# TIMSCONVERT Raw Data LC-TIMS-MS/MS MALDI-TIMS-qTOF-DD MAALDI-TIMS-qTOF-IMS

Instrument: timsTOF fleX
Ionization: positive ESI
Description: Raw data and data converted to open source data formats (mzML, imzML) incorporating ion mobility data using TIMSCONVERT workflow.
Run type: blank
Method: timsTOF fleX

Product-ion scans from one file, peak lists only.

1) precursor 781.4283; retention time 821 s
98.0372=9%,
121.0675=1%,
156.0757=10%,
424.5155=1%,
513.1248=9%,
521.1384=5%,
580.3573=6%,
647.2895=5%,
745.3565=6%,
749.3137=3%,
751.4304=2%,
779.3350=4%,
779.4762=5%,
779.5203=6%,
781.4186=50%,
781.4319=100%

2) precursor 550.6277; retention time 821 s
550.0716=1%,
550.6240=20%,
550.6277=30%,
550.6314=100%,
550.6351=55%

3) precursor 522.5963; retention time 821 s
522.4090=2%,
522.5896=33%,
522.6041=100%,
522.6799=3%

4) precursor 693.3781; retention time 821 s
112.0541=24%,
156.0777=27%,
227.0322=17%,
243.1252=9%,
489.2886=20%,
524.1405=13%,
610.3414=8%,
610.3610=20%,
625.0181=16%,
691.4014=17%,
691.4721=17%,
693.3766=18%,
693.3807=100%,
693.3849=40%

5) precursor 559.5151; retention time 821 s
102.1285=8%,
321.2974=2%,
557.4979=6%,
559.5183=100%

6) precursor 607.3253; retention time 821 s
95.0884=4%,
107.0885=5%,
199.1889=5%,
200.2452=4%,
289.1775=8%,
504.4099=5%,
523.3594=2%,
539.8311=4%,
587.5364=7%,
603.3577=4%,
605.4012=4%,
605.4089=6%,
605.5023=5%,
607.3196=35%,
607.3235=46%,
607.3273=100%,
607.3312=27%

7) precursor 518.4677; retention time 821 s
109.1028=8%,
111.0926=4%,
134.0988=7%,
198.1531=5%,
211.1779=5%,
211.1825=1%,
321.3257=7%,
439.3664=4%,
516.4592=6%,
518.4651=18%,
518.4687=29%,
518.4723=100%

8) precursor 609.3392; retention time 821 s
608.3364=1%,
608.3949=1%,
609.3385=13%,
609.3424=100%,
609.3463=42%,
609.3737=1%,
609.3776=1%

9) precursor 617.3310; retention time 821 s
111.0426=6%,
184.9816=7%,
545.5925=4%,
551.1877=5%,
552.1342=4%,
573.3586=5%,
609.3385=15%,
609.3463=17%,
610.3453=13%,
610.3492=4%,
615.2783=6%,
615.3449=6%,
615.4155=7%,
617.3222=28%,
617.3261=48%,
617.3301=100%,
617.3340=28%,
617.3379=74%

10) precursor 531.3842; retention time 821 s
132.1043=9%,
133.0870=15%,
149.1343=6%,
255.1593=9%,
265.1709=14%,
325.2182=5%,
371.1639=6%,
498.3592=9%,
515.3537=27%,
515.3609=20%,
515.3645=35%,
515.3680=15%,
515.3896=8%,
516.3622=19%,
529.4141=13%,
531.3830=19%,
531.3867=48%,
531.3903=100%

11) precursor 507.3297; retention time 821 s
126.0667=21%,
312.1323=23%,
507.3279=100%,
507.3315=15%

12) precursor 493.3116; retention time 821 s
127.0355=1%,
142.0624=10%,
156.0797=11%,
171.0641=9%,
425.1506=8%,
491.3461=3%,
493.3097=24%,
493.3132=100%,
493.3167=95%

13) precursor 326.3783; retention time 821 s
326.3791=100%,
326.3820=40%,
326.3848=22%

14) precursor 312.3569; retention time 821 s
312.2915=4%,
312.3250=4%,
312.3613=22%,
312.3641=100%,
312.3669=43%,
312.3725=15%

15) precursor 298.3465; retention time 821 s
97.1022=5%,
102.1253=5%,
254.2842=3%,
255.2906=5%,
282.2806=4%,
298.3481=77%,
298.3509=100%

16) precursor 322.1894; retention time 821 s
108.0588=55%,
121.0536=32%,
136.0751=74%,
136.0770=38%,
136.0788=73%,
137.0853=37%,
141.0734=37%,
145.0883=30%,
145.0901=50%,
145.0940=41%,
154.0705=29%,
158.0741=33%,
160.1131=100%,
161.1185=31%,
165.0699=33%,
197.1157=40%,
197.1179=32%,
322.1902=41%

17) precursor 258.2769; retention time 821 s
240.2680=27%,
240.2704=45%,
240.2729=18%,
258.2787=100%

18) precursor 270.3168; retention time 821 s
186.2238=2%,
186.2259=1%,
270.3165=36%,
270.3191=100%

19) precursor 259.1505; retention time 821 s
130.0364=47%,
132.9885=75%,
225.0152=100%

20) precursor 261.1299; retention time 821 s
261.1284=28%,
261.1309=85%,
261.1335=62%,
261.1360=100%,
261.1386=33%

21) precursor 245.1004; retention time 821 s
213.0767=22%,
245.1004=100%

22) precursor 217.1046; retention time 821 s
162.9793=6%,
217.1023=16%,
217.1046=46%,
217.1069=100%

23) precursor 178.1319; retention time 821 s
97.0773=6%,
106.0640=6%,
106.0689=5%,
107.0754=4%,
108.0851=5%,
121.0762=5%,
121.0814=5%,
122.0886=6%,
136.0954=2%,
136.1120=7%,
149.1073=7%,
149.1092=7%,
161.1085=6%,
161.1125=11%,
161.1165=6%,
164.0422=5%,
178.1340=100%

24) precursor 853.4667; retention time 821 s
106.9724=7%,
184.1078=8%,
585.2710=7%,
609.3424=6%,
682.0508=6%,
841.5409=4%,
851.4673=7%,
853.4651=100%,
853.4790=90%

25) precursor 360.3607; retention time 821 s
119.0865=5%,
240.2704=6%,
240.2729=6%,
268.0065=5%,
268.3015=6%,
360.3598=28%,
360.3628=33%,
360.3658=100%

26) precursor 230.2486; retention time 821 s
213.2382=11%,
230.2485=48%,
230.2509=100%

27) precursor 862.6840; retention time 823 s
99.1183=28%,
199.1799=27%,
200.2385=58%,
200.2407=100%,
200.2430=26%

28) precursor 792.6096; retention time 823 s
123.0263=7%,
130.1608=100%,
131.1633=6%,
132.1679=5%,
200.2363=8%,
775.6293=5%,
790.6295=18%,
790.6428=6%,
792.6125=10%

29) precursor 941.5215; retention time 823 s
609.3385=8%,
755.4167=7%,
787.4512=5%,
805.6163=5%,
826.4354=8%,
871.4855=8%,
923.5089=4%,
939.4633=7%,
939.4681=8%,
939.5747=9%,
941.5084=19%,
941.5132=17%,
941.5181=19%,
941.5229=100%,
941.5278=49%,
941.5327=30%

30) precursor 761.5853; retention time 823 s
211.0998=18%,
635.6109=21%,
723.4012=8%,
761.5881=100%

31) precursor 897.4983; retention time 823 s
107.9685=27%,
135.0925=22%,
149.0996=19%,
225.1290=18%,
309.0660=11%,
459.8652=19%,
565.9473=11%,
705.5636=12%,
892.5435=14%,
893.4833=17%,
893.4927=14%,
894.5464=17%,
895.5486=26%,
897.4886=32%,
897.4933=46%,
897.4981=100%,
897.5028=45%,
897.5076=90%

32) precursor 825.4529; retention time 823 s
155.0666=12%,
349.1599=10%,
457.3339=4%,
702.4399=4%,
737.4265=14%,
757.4725=13%,
823.4308=5%,
825.4500=20%,
825.4590=100%,
825.4636=14%

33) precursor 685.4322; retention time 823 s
625.5555=4%,
680.4546=1%,
685.4391=100%

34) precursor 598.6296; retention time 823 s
268.3041=9%,
598.6237=16%,
598.6314=89%,
598.6353=100%

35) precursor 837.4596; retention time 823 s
107.9669=12%,
133.0888=14%,
165.0578=7%,
242.1184=9%,
669.2476=10%,
781.5114=9%,
791.5584=7%,
824.5104=11%,
827.4807=11%,
832.5114=7%,
833.5239=10%,
833.5376=10%,
835.4001=8%,
835.4275=14%,
835.5234=8%,
837.4612=100%,
837.4658=54%,
837.4704=48%

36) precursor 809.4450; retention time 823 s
107.9669=9%,
171.0662=8%,
200.8651=4%,
553.1633=6%,
753.1382=4%,
807.4653=10%,
809.4424=94%,
809.4514=100%

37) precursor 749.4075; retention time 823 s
384.8385=17%,
456.1924=10%,
493.0781=19%,
587.3986=17%,
606.2530=13%,
609.3502=8%,
713.2407=3%,
737.4007=15%,
737.4222=9%,
738.4009=15%,
745.4687=8%,
747.3770=12%,
747.4893=10%,
749.4088=100%

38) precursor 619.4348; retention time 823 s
121.0658=22%,
147.0804=24%,
199.0997=21%,
217.1093=41%,
233.1204=10%,
267.1716=21%,
367.2802=22%,
536.1182=16%,
585.3513=11%,
603.4043=16%,
603.4081=42%,
603.4120=17%,
604.4178=9%,
604.4218=18%,
619.4285=21%,
619.4324=69%,
619.4363=35%,
619.4403=100%

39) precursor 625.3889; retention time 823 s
105.0347=10%,
105.0703=7%,
155.0685=8%,
197.0979=8%,
229.1468=3%,
321.2379=6%,
357.2079=3%,
507.2959=8%,
584.1247=3%,
587.1534=5%,
623.3243=10%,
623.3717=7%,
623.4151=6%,
623.4427=8%,
625.3934=100%

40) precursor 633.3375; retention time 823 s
106.0738=11%,
111.0443=9%,
170.9649=8%,
173.0831=11%,
217.0697=6%,
300.1742=7%,
305.0674=7%,
339.0847=9%,
397.2282=7%,
465.2146=4%,
495.2350=5%,
564.1105=8%,
597.3561=7%,
631.2916=6%,
631.3154=4%,
633.3381=38%,
633.3420=100%,
633.3460=70%

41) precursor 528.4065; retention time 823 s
129.1496=11%,
130.1590=34%,
130.1608=100%,
130.1626=66%,
131.1652=10%,
528.4037=8%

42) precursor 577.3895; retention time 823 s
174.0262=1%,
276.9824=1%,
277.2218=4%,
372.2577=8%,
441.1204=7%,
443.2471=3%,
479.1869=6%,
509.2447=5%,
537.2311=1%,
560.3971=6%,
560.8199=1%,
569.4376=1%,
575.0436=1%,
577.3841=23%,
577.3879=37%,
577.3917=100%,
577.3955=46%

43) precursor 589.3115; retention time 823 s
98.0357=5%,
111.0460=5%,
112.0541=8%,
112.0557=6%,
125.0591=7%,
127.0373=8%,
142.0624=4%,
145.9824=6%,
155.0685=9%,
177.1315=8%,
318.9478=6%,
401.2414=9%,
455.1635=4%,
477.8353=3%,
521.2971=4%,
589.3113=21%,
589.3151=49%,
589.3189=100%

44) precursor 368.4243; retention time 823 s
240.2337=4%,
368.4259=77%,
368.4290=100%

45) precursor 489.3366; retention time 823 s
131.1633=7%,
328.2030=6%,
430.1702=5%,
436.2649=5%,
448.0877=6%,
486.3882=6%,
487.3645=5%,
487.3715=6%,
489.3376=34%,
489.3411=100%

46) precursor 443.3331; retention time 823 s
101.0962=10%,
102.1285=10%,
199.0751=7%,
241.0868=10%,
255.1366=6%,
277.1271=9%,
299.1621=3%,
299.1812=6%,
339.2390=8%,
399.2497=7%,
399.2528=8%,
400.2544=11%,
400.2607=13%,
401.2699=7%,
443.3336=49%,
443.3369=100%

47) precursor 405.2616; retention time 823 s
171.0662=4%,
405.2620=100%

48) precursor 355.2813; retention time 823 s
139.0592=9%,
185.1213=13%,
197.1334=9%,
199.0997=4%,
219.0953=7%,
280.1447=16%,
309.2883=9%,
355.2781=41%,
355.2811=49%,
355.2841=100%

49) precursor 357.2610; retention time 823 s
116.0707=8%,
148.0517=9%,
357.2587=46%,
357.2616=94%,
357.2646=100%

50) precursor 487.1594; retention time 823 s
107.9652=12%,
133.9927=12%,
158.9674=17%,
159.0392=15%,
191.0332=12%,
216.9230=24%,
216.9254=13%,
226.9561=13%,
233.0746=12%,
233.9149=16%,
253.9290=13%,
284.9605=20%,
284.9659=18%,
352.8992=18%,
374.9578=13%,
487.1587=27%,
487.1622=26%,
487.1657=100%

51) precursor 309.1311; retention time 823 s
145.1035=7%,
175.0367=3%,
222.1514=4%,
270.0023=5%,
309.1272=13%,
309.1299=100%,
309.1327=81%,
309.1355=44%

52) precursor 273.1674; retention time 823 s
97.0897=7%,
132.9885=5%,
273.1664=23%,
273.1690=100%

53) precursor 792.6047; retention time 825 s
128.1422=13%,
128.1458=6%,
130.1608=100%,
131.1633=9%,
132.1025=5%,
790.6251=5%

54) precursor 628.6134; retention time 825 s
98.0591=2%,
493.1202=2%,
530.4618=4%,
626.5953=11%,
626.6151=4%,
628.6183=100%

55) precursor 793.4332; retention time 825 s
98.9201=16%,
150.0582=16%,
186.0922=7%,
533.3774=7%,
627.0701=13%,
762.1900=15%,
771.5022=13%,
773.4787=6%,
774.4459=6%,
777.4744=9%,
788.4759=8%,
788.4848=7%,
791.3895=13%,
793.4269=18%,
793.4313=96%,
793.4358=86%,
793.4402=47%,
793.4446=100%

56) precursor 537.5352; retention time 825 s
281.2938=12%,
281.2991=14%,
282.3125=10%,
299.3069=9%,
438.4328=8%,
537.5388=100%

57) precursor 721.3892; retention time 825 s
125.8751=3%,
156.0777=9%,
171.0620=10%,
551.2693=1%,
585.0646=3%,
601.0387=3%,
719.3097=5%,
719.3606=9%,
721.3837=13%,
721.3879=33%,
721.3922=100%,
721.3964=78%

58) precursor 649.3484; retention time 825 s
112.0457=38%,
135.0833=28%,
189.0573=36%,
429.2923=30%,
579.3679=25%,
581.3628=17%,
582.3768=19%,
649.3416=30%,
649.3496=24%,
649.3577=100%

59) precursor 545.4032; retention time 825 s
116.1422=12%,
121.0675=14%,
128.1082=17%,
146.1180=21%,
146.1199=18%,
146.1218=27%,
146.1562=21%,
291.2342=16%,
357.1541=9%,
479.1039=12%,
499.3086=16%,
529.3741=16%,
530.3708=13%,
543.4426=13%,
545.3969=19%,
545.4005=76%,
545.4042=100%,
545.4079=26%

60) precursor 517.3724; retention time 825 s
109.0616=6%,
118.1210=21%,
123.1175=1%,
451.2410=4%,
515.2856=6%,
515.3609=7%,
517.3718=100%
